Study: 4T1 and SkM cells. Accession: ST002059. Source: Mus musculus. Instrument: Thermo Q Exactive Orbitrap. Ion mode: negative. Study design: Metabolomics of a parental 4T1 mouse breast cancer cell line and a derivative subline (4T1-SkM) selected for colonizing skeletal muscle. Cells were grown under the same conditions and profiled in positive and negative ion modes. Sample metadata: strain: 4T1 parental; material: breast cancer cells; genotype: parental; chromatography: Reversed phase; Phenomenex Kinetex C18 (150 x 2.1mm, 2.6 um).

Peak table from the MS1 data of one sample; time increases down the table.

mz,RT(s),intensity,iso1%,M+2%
111.007,187,2.6e3,-,-
239.060,187,2.5e3,-,-
459.327,187,1.5e4,42,-
452.329,187,7.8e3,-,-
590.339,187,5.5e3,-,-
255.088,187,5.3e3,-,-
313.165,187,4.6e3,-,-
571.326,187,4.5e3,-,-
115.002,187,4.0e3,-,-
152.883,187,4.0e3,-,-
431.356,187,3.7e3,-,-
785.670,187,3.1e3,-,-
286.085,187,3.0e3,-,-
363.184,187,2.6e3,-,-
426.186,187,2.3e3,-,-
599.544,188,3.1e4,52,-
315.254,188,5.5e3,-,-
221.067,188,3.4e3,-,-
327.207,188,3.2e3,-,-
145.051,188,8.2e4,-,-
90.008,188,8.0e4,-,-
133.051,188,6.1e4,-,-
118.040,188,4.1e4,-,-
122.035,188,4.0e4,-,-
248.080,188,3.9e4,-,-
157.051,188,3.7e4,-,-
109.039,188,3.6e4,-,-
91.029,188,3.5e4,-,-
170.046,188,3.0e4,-,-
134.035,188,2.9e4,-,-
186.078,188,2.1e4,-,-
107.024,188,2.0e4,-,-
163.062,188,1.8e4,-,-
148.051,188,1.3e4,-,-
99.924,188,1.2e4,-,-
171.011,188,2.8e3,-,-
370.263,188,2.8e3,-,-
125.899,189,8.3e3,-,-
232.924,189,4.4e3,-,-
454.273,189,3.8e3,-,-
873.707,189,3.4e3,-,-
256.846,189,3.2e3,-,-
160.942,189,3.0e3,-,-
295.264,189,7.3e3,-,-
240.081,190,4.1e3,-,-
539.326,190,3.6e3,-,-
466.310,190,2.5e3,-,-
368.265,190,7.5e4,-,-
473.385,190,2.9e4,35,-
152.046,190,3.1e3,-,-
306.200,191,6.2e3,-,-
353.200,191,5.1e3,-,-
702.543,191,3.8e3,-,-
147.030,191,7.7e4,-,-
141.019,191,7.5e4,-,-
157.051,191,7.3e4,-,-
120.055,191,6.8e4,-,-
132.055,191,6.7e4,-,-
120.019,191,6.5e4,-,-
122.035,191,5.6e4,-,-
118.040,191,5.1e4,-,-
134.035,191,5.0e4,-,-
155.035,191,4.6e4,-,-
170.046,191,4.5e4,-,-
172.062,191,4.2e4,-,-
117.019,191,4.1e4,-,-
116.024,191,4.1e4,-,-
121.051,191,4.0e4,-,-
156.031,191,4.0e4,-,-
143.035,191,3.9e4,-,-
147.066,191,3.8e4,-,-
158.046,191,3.6e4,-,-
159.030,191,3.5e4,-,-
171.067,191,3.0e4,-,-
182.046,191,2.9e4,-,-
168.031,191,2.8e4,-,-
130.027,191,2.8e4,-,-
145.014,191,2.8e4,-,-
184.062,191,2.7e4,-,-
118.003,191,2.6e4,-,-
132.019,191,2.5e4,-,-
133.014,191,2.3e4,-,-
161.046,191,2.3e4,-,-
142.015,191,2.0e4,-,-
174.041,191,2.0e4,-,-
169.051,191,1.9e4,-,-
173.046,191,1.9e4,-,-
128.012,191,1.9e4,-,-
144.043,191,1.9e4,-,-
148.051,191,1.8e4,-,-
146.035,191,1.8e4,-,-
144.019,191,1.8e4,-,-
146.046,191,1.8e4,-,-
196.062,191,1.8e4,-,-
213.089,191,1.8e4,-,-
198.078,191,1.7e4,-,-
119.024,191,1.7e4,-,-
144.056,191,1.6e4,-,-
197.057,191,1.6e4,-,-
167.035,191,1.6e4,-,-
